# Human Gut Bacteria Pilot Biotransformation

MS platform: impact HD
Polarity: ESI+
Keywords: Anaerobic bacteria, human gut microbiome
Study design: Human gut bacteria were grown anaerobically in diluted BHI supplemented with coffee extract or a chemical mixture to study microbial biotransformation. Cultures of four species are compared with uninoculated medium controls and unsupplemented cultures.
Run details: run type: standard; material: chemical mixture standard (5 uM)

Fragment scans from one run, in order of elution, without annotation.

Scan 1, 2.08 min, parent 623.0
mz: [311.9, 331.9, 351.9, 353.9, 392.0, 394.0, 414.0, 416.0, 456.0, 458.0, 476.0, 478.0, 479.0, 540.0, 541.0, 558.0, 559.0, 623.0]
intensity: [4, 8, 8, 5, 4, 15, 9, 14, 16, 6, 17, 28, 4, 76, 11, 29, 5, 100]

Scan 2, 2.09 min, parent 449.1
mz: [136.9, 155.0, 173.0, 276.5, 285.5, 287.0, 288.0, 297.5, 307.5, 317.5, 318.5, 327.5, 333.0, 337.5, 338.5, 347.5, 368.5, 378.5]
intensity: [10, 10, 7, 3, 3, 100, 14, 11, 4, 3, 6, 4, 4, 3, 5, 3, 7, 6]

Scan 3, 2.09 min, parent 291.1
mz: [105.0, 123.0, 134.9, 139.0, 147.0, 152.9, 153.0, 159.0, 161.0, 170.9, 172.9, 179.0, 188.9, 197.0, 207.0, 210.9, 215.0, 285.0]
intensity: [15, 88, 11, 100, 38, 22, 15, 12, 19, 53, 17, 13, 22, 13, 17, 13, 34, 11]

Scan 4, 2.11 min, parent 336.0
mz: [98.9, 101.9, 116.9, 119.9, 135.0, 137.9, 153.0, 155.9, 177.0, 179.9, 195.0, 196.0, 197.0, 197.9, 213.0, 216.0, 218.0, 258.0]
intensity: [13, 29, 9, 21, 5, 8, 4, 10, 11, 28, 17, 5, 6, 86, 7, 100, 5, 5]

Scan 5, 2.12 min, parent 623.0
mz: [289.9, 331.9, 351.9, 353.9, 394.0, 396.0, 414.0, 416.0, 456.0, 458.0, 476.0, 478.0, 540.0, 541.0, 558.0, 623.0]
intensity: [4, 8, 4, 4, 13, 4, 10, 9, 13, 4, 12, 28, 76, 7, 29, 100]

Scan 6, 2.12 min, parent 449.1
mz: [136.9, 155.0, 173.0, 273.0, 287.0, 288.0, 289.0, 297.5, 307.5, 317.5, 327.5, 328.5, 337.5, 338.5, 348.5, 358.5, 368.5, 378.5]
intensity: [10, 8, 5, 3, 100, 16, 3, 6, 7, 5, 4, 3, 3, 3, 3, 3, 5, 5]

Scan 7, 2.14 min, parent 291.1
mz: [105.0, 119.0, 123.0, 134.9, 139.0, 140.0, 147.0, 152.9, 161.0, 165.0, 166.9, 170.9, 179.0, 188.9, 207.0, 213.0, 215.0, 285.0]
intensity: [12, 8, 75, 7, 100, 11, 38, 14, 23, 8, 5, 23, 17, 8, 18, 5, 11, 7]

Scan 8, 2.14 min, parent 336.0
mz: [98.9, 101.9, 116.9, 119.9, 135.0, 137.9, 153.0, 155.9, 177.0, 179.9, 195.0, 196.0, 197.0, 197.9, 213.0, 216.0, 218.0, 258.0]
intensity: [14, 32, 12, 19, 8, 14, 6, 9, 9, 33, 19, 5, 8, 90, 9, 100, 6, 5]

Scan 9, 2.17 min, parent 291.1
mz: [119.0, 123.0, 124.0, 139.0, 140.0, 147.0, 152.9, 161.0, 163.0, 165.0, 170.9, 179.0, 188.9, 189.0, 207.0, 211.1, 215.0, 285.0]
intensity: [7, 66, 7, 100, 10, 37, 11, 19, 7, 9, 17, 8, 7, 6, 20, 5, 10, 6]

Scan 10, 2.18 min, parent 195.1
mz: [72.0, 90.9, 110.0, 118.0, 123.0, 131.0, 132.9, 137.9, 138.0, 139.0, 150.9, 152.9, 156.0, 157.0, 158.0, 170.9, 184.0, 195.1]
intensity: [9, 6, 19, 10, 8, 9, 6, 7, 87, 6, 8, 9, 7, 13, 17, 8, 100, 35]

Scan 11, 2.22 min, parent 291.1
mz: [105.0, 123.0, 134.9, 139.0, 144.0, 147.0, 152.9, 161.0, 170.9, 172.9, 188.9, 197.0, 207.0, 211.1, 211.9, 215.0, 231.0, 285.0]
intensity: [14, 89, 20, 100, 8, 55, 23, 12, 46, 10, 15, 18, 29, 8, 10, 16, 9, 17]

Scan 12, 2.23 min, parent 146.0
mz: [70.9, 72.9, 86.0, 87.4, 88.9, 90.9, 95.0, 96.0, 96.5, 104.0, 108.5, 116.4, 116.9, 117.5, 118.5, 124.0, 125.0, 134.9]
intensity: [15, 32, 29, 13, 17, 33, 100, 14, 21, 33, 35, 20, 52, 48, 14, 16, 16, 90]

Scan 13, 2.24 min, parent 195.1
mz: [72.0, 79.0, 83.0, 110.0, 118.0, 123.0, 131.0, 138.0, 139.0, 150.9, 152.9, 157.0, 158.0, 170.9, 183.0, 184.0, 185.0, 195.1]
intensity: [9, 4, 7, 26, 8, 11, 5, 92, 6, 6, 5, 16, 6, 11, 4, 100, 5, 29]

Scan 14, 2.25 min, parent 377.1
mz: [134.9, 149.0, 159.0, 172.1, 199.1, 200.1, 216.1, 237.0, 239.0, 243.1, 244.1, 273.0, 274.0, 277.0, 321.0, 333.0, 359.1, 377.1]
intensity: [4, 4, 5, 8, 3, 5, 11, 5, 3, 100, 12, 25, 3, 11, 14, 5, 6, 32]

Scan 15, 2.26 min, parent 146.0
mz: [70.9, 72.9, 86.0, 90.9, 95.0, 96.5, 104.0, 108.4, 108.9, 116.0, 116.4, 116.9, 117.5, 117.9, 125.0, 125.4, 134.9, 136.9]
intensity: [13, 28, 25, 46, 100, 44, 41, 21, 14, 18, 17, 31, 50, 14, 19, 15, 96, 14]

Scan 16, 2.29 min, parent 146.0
mz: [70.9, 72.9, 86.0, 86.9, 87.4, 88.9, 90.9, 95.0, 96.5, 104.0, 108.4, 115.9, 116.0, 116.4, 116.9, 117.5, 117.9, 134.9]
intensity: [29, 17, 28, 15, 18, 15, 30, 91, 20, 40, 28, 17, 16, 15, 33, 46, 19, 100]

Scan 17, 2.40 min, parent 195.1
mz: [72.0, 83.0, 110.0, 118.0, 123.0, 130.0, 131.0, 138.0, 139.0, 150.9, 150.9, 152.9, 156.0, 157.0, 158.0, 170.9, 184.0, 195.1]
intensity: [5, 4, 16, 4, 8, 7, 9, 62, 7, 4, 5, 5, 4, 12, 5, 11, 100, 30]

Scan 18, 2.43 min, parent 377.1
mz: [172.1, 198.0, 200.1, 216.1, 243.1, 244.1, 273.0, 359.1, 377.1]
intensity: [14, 3, 4, 11, 100, 13, 2, 3, 34]

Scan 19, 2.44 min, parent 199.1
mz: [130.0, 131.0, 156.0, 157.0, 158.0, 182.0, 184.0, 185.0, 199.1]
intensity: [3, 7, 3, 10, 9, 5, 100, 11, 82]

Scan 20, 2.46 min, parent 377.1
mz: [172.1, 173.1, 190.1, 198.0, 200.1, 216.1, 243.1, 244.1, 359.1, 377.1]
intensity: [15, 2, 2, 4, 4, 11, 100, 15, 5, 31]

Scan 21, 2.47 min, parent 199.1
mz: [130.0, 131.0, 156.0, 157.0, 158.0, 182.0, 184.0, 185.0, 199.1]
intensity: [3, 8, 3, 9, 9, 5, 100, 12, 86]

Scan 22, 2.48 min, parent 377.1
mz: [172.1, 190.1, 198.0, 200.1, 216.1, 243.1, 244.1, 359.1, 377.1]
intensity: [12, 2, 2, 6, 10, 100, 16, 4, 26]

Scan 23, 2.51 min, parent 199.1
mz: [130.0, 131.0, 156.0, 157.0, 158.0, 182.0, 183.0, 184.0, 185.0, 199.1]
intensity: [3, 9, 3, 10, 9, 5, 2, 100, 12, 90]

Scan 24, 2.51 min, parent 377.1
mz: [172.1, 198.0, 200.1, 216.1, 243.1, 244.1, 359.1, 377.1]
intensity: [14, 4, 6, 9, 100, 17, 5, 32]

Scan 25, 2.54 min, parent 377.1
mz: [172.1, 173.1, 198.0, 200.1, 216.1, 243.1, 244.1, 359.1, 377.1]
intensity: [16, 2, 3, 4, 10, 100, 14, 4, 31]

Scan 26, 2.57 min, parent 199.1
mz: [130.0, 131.0, 156.0, 157.0, 158.0, 182.0, 184.0, 185.0, 199.1]
intensity: [3, 8, 4, 10, 9, 5, 100, 12, 89]

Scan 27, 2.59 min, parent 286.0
mz: [98.9, 110.9, 128.9, 147.0, 168.0, 172.1, 177.0, 189.0, 195.0, 202.0, 204.0, 208.0, 217.0, 226.0, 243.1, 244.1, 256.0, 257.1]
intensity: [11, 12, 12, 9, 10, 11, 18, 11, 14, 9, 15, 12, 16, 50, 100, 19, 11, 11]

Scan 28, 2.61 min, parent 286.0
mz: [79.0, 110.9, 128.9, 161.0, 172.1, 177.0, 189.0, 195.0, 198.0, 204.0, 208.0, 217.0, 226.0, 243.1, 244.1, 247.0, 256.0, 257.1]
intensity: [15, 11, 8, 7, 7, 21, 14, 12, 8, 21, 9, 28, 67, 100, 12, 8, 17, 8]

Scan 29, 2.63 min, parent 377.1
mz: [172.1, 198.0, 200.1, 216.1, 243.1, 244.1, 359.1, 377.1]
intensity: [17, 4, 5, 13, 100, 15, 5, 32]

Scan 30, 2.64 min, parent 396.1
mz: [199.1, 243.1, 244.1, 273.0, 279.1, 291.0, 335.0, 336.0, 349.1, 355.1, 356.1, 359.1, 373.1, 377.1, 377.1, 378.1, 382.1, 391.1]
intensity: [13, 79, 10, 8, 25, 15, 79, 16, 41, 9, 16, 26, 33, 15, 100, 23, 10, 21]

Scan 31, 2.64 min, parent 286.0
mz: [79.0, 98.9, 110.9, 128.9, 147.0, 177.0, 189.0, 195.0, 198.0, 204.0, 208.0, 217.0, 226.0, 226.5, 243.1, 244.1, 256.0, 257.1]
intensity: [16, 13, 11, 12, 11, 26, 15, 10, 7, 23, 10, 18, 49, 8, 100, 16, 10, 12]

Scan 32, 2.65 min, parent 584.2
mz: [243.1, 244.1, 341.0, 355.1, 359.1, 373.1, 377.1, 377.1, 378.1, 391.1, 396.1, 396.6, 397.1, 415.1, 433.1, 434.1, 569.2, 573.2]
intensity: [14, 4, 3, 4, 13, 9, 6, 100, 21, 9, 31, 16, 3, 5, 23, 4, 6, 3]

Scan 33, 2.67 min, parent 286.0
mz: [79.0, 98.9, 110.9, 116.9, 131.0, 147.0, 177.0, 189.0, 198.0, 204.0, 208.0, 217.0, 226.0, 226.5, 243.1, 244.1, 256.0, 257.1]
intensity: [12, 12, 13, 11, 9, 10, 23, 13, 9, 26, 10, 22, 35, 11, 100, 20, 11, 10]

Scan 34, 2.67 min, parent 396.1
mz: [199.1, 216.0, 243.1, 256.0, 257.0, 273.0, 275.0, 279.1, 291.0, 317.0, 335.0, 336.0, 337.0, 349.1, 359.1, 373.1, 377.1, 391.1]
intensity: [21, 6, 14, 9, 8, 13, 7, 13, 25, 13, 100, 17, 12, 7, 7, 8, 20, 6]

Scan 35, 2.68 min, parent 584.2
mz: [243.1, 287.0, 329.0, 335.1, 347.0, 359.1, 373.1, 377.1, 377.1, 378.1, 391.1, 396.1, 396.6, 415.1, 433.1, 434.1, 450.0, 569.2]
intensity: [21, 7, 13, 11, 18, 14, 17, 11, 100, 21, 14, 21, 15, 11, 36, 7, 19, 12]

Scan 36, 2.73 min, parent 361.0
mz: [79.0, 105.0, 159.0, 163.0, 163.0, 187.0, 205.0, 213.0, 223.0, 239.0, 241.0, 242.0, 257.0, 259.0, 283.0, 299.0, 301.0, 305.0]
intensity: [3, 9, 4, 5, 8, 5, 18, 3, 50, 3, 100, 10, 13, 13, 3, 3, 8, 7]

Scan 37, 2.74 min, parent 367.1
mz: [79.0, 146.0, 159.0, 187.0, 209.0, 211.0, 229.0, 247.0, 256.0, 261.0, 271.0, 272.0, 287.0, 289.0, 305.0, 307.0, 308.0, 309.0]
intensity: [8, 6, 23, 7, 14, 21, 6, 7, 16, 7, 48, 6, 5, 9, 22, 100, 9, 7]

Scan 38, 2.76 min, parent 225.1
mz: [130.0, 140.0, 143.0, 157.0, 167.0, 168.0, 181.0, 183.1, 184.1, 208.1, 209.1, 210.1, 211.1, 225.1]
intensity: [1, 1, 1, 2, 1, 1, 1, 2, 1, 2, 2, 39, 5, 100]

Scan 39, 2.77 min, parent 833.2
mz: [255.0, 256.0, 257.1, 417.1, 418.1]
intensity: [100, 17, 2, 19, 4]

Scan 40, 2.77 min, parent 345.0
mz: [79.0, 174.0, 192.9, 195.0, 195.5, 196.0, 196.5, 204.0, 204.5, 205.0, 206.0, 225.0, 228.0, 255.0, 293.0, 311.0, 329.0, 330.0]
intensity: [9, 18, 3, 34, 4, 3, 5, 100, 20, 9, 3, 5, 3, 12, 3, 5, 32, 4]

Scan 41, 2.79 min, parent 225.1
mz: [130.0, 140.0, 142.0, 157.0, 167.0, 168.0, 181.0, 183.1, 184.1, 208.1, 209.1, 210.1, 211.1, 225.1]
intensity: [1, 1, 1, 2, 2, 2, 1, 2, 1, 1, 2, 39, 5, 100]

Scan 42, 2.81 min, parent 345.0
mz: [79.0, 167.0, 174.0, 174.5, 183.0, 192.9, 195.0, 195.5, 204.0, 204.5, 205.0, 210.9, 216.0, 223.0, 227.0, 228.0, 255.0, 329.0]
intensity: [8, 4, 13, 4, 5, 7, 32, 7, 100, 17, 5, 11, 4, 4, 5, 5, 9, 21]

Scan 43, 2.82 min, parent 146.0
mz: [70.9, 72.9, 79.0, 86.0, 87.4, 88.9, 90.9, 95.0, 96.0, 96.5, 104.0, 108.4, 108.9, 116.4, 116.9, 116.9, 117.5, 134.9]
intensity: [10, 30, 12, 25, 25, 11, 35, 87, 10, 27, 47, 44, 14, 24, 56, 11, 48, 100]

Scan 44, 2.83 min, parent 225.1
mz: [130.0, 140.0, 154.0, 157.0, 165.0, 167.0, 168.0, 183.1, 184.1, 208.1, 209.1, 210.1, 211.1, 225.1]
intensity: [1, 1, 1, 2, 1, 2, 2, 2, 1, 1, 2, 39, 5, 100]

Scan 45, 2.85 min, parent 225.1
mz: [140.0, 154.0, 157.0, 165.0, 167.0, 168.0, 181.0, 183.1, 184.1, 208.1, 209.1, 210.1, 211.1, 225.1]
intensity: [1, 1, 2, 1, 1, 2, 1, 2, 1, 2, 2, 44, 6, 100]

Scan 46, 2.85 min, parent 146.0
mz: [70.9, 71.9, 72.9, 86.0, 88.9, 90.9, 95.0, 96.5, 104.0, 108.5, 108.9, 116.0, 116.9, 117.5, 124.0, 125.0, 125.4, 134.9]
intensity: [11, 9, 17, 28, 13, 30, 62, 19, 37, 18, 10, 18, 69, 39, 18, 18, 9, 100]

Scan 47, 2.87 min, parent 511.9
mz: [163.0, 199.1, 200.1, 225.1, 257.1, 335.0, 336.0, 387.9, 391.9, 405.9, 408.9, 433.9, 436.9, 449.9, 451.9, 452.9, 453.9, 454.9]
intensity: [9, 46, 5, 7, 4, 28, 6, 10, 5, 11, 8, 10, 6, 5, 100, 25, 10, 8]

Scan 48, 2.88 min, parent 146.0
mz: [62.9, 70.9, 86.0, 87.4, 88.9, 90.9, 95.0, 96.5, 104.0, 108.4, 108.9, 116.0, 116.9, 117.5, 117.9, 124.0, 134.9, 136.9]
intensity: [11, 19, 24, 15, 12, 30, 90, 22, 52, 28, 12, 25, 44, 53, 14, 11, 100, 12]

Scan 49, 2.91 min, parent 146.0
mz: [62.9, 70.9, 72.9, 86.0, 87.4, 90.9, 95.0, 96.0, 96.5, 104.0, 105.0, 108.5, 108.9, 116.0, 116.9, 117.5, 117.9, 134.9]
intensity: [13, 38, 33, 29, 14, 43, 97, 14, 16, 26, 12, 27, 22, 17, 67, 65, 14, 100]

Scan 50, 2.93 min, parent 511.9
mz: [163.0, 199.1, 225.1, 226.1, 333.0, 335.0, 387.9, 391.9, 393.0, 405.9, 408.9, 433.9, 436.9, 450.0, 451.9, 452.9, 453.9, 454.9]
intensity: [6, 25, 67, 15, 5, 15, 9, 12, 5, 12, 14, 11, 6, 5, 100, 23, 5, 5]

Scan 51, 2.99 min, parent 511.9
mz: [163.0, 199.1, 225.1, 226.1, 257.1, 271.0, 317.1, 374.0, 387.9, 405.9, 436.9, 450.0, 450.9, 451.9, 452.9, 453.9, 454.9, 472.9]
intensity: [5, 41, 59, 10, 6, 4, 5, 4, 5, 7, 7, 6, 4, 100, 21, 8, 7, 4]

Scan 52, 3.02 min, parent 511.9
mz: [123.0, 163.0, 199.1, 225.1, 257.1, 273.0, 349.0, 376.0, 387.9, 391.9, 405.9, 406.9, 408.9, 433.9, 451.9, 453.0, 454.0, 473.0]
intensity: [7, 8, 68, 33, 17, 8, 7, 12, 8, 7, 11, 6, 7, 12, 100, 28, 8, 7]

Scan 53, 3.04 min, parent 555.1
mz: [163.0, 193.0, 195.1, 199.1, 211.0, 225.0, 225.1, 229.0, 237.0, 255.0, 271.0, 273.0, 289.0, 297.0, 315.0, 333.0, 334.0, 417.0]
intensity: [14, 9, 8, 100, 19, 12, 9, 32, 19, 48, 19, 47, 13, 14, 67, 69, 10, 10]

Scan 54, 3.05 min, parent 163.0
mz: [63.0, 77.0, 79.0, 81.0, 83.0, 86.0, 88.9, 89.0, 90.0, 117.0, 118.9, 134.9, 135.0, 136.0, 145.0, 147.9, 150.9, 152.9]
intensity: [7, 4, 4, 25, 7, 6, 4, 100, 6, 34, 5, 15, 32, 4, 10, 4, 4, 5]

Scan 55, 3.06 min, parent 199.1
mz: [130.0, 131.0, 156.0, 157.0, 158.0, 182.0, 183.0, 184.0, 185.0, 199.1]
intensity: [3, 9, 4, 9, 8, 5, 2, 100, 12, 84]

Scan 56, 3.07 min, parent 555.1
mz: [163.0, 193.0, 195.1, 199.1, 211.0, 225.0, 225.1, 229.0, 237.0, 255.0, 271.0, 273.0, 289.0, 297.0, 315.0, 316.0, 333.0, 334.0]
intensity: [15, 11, 11, 100, 30, 23, 9, 34, 16, 69, 20, 71, 9, 13, 82, 15, 83, 9]

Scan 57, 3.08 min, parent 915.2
mz: [163.0, 255.0, 315.0, 333.0, 375.0, 389.0, 399.0, 417.0, 418.0, 419.0, 435.1, 436.1, 477.0, 579.1, 580.1, 597.1, 598.1, 759.1]
intensity: [7, 4, 29, 24, 5, 12, 26, 100, 20, 5, 26, 4, 11, 23, 6, 17, 5, 9]

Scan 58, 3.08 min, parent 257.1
mz: [91.0, 95.0, 98.9, 101.9, 107.0, 116.9, 119.9, 121.0, 123.0, 135.0, 135.0, 137.0, 137.9, 153.0, 155.9, 163.0, 177.0, 195.0]
intensity: [11, 50, 84, 27, 84, 57, 20, 12, 100, 32, 24, 35, 12, 25, 12, 47, 11, 26]

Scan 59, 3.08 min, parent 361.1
mz: [105.0, 107.0, 116.0, 135.0, 139.0, 145.0, 146.0, 153.0, 163.0, 163.0, 164.0, 171.0, 199.1, 202.9, 213.0, 225.0, 229.0, 361.2]
intensity: [12, 6, 10, 23, 8, 7, 16, 15, 100, 16, 13, 12, 6, 6, 13, 7, 9, 8]

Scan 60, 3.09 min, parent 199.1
mz: [130.0, 131.0, 156.0, 157.0, 158.0, 182.0, 184.0, 185.0, 199.1]
intensity: [2, 8, 3, 9, 9, 4, 100, 11, 89]
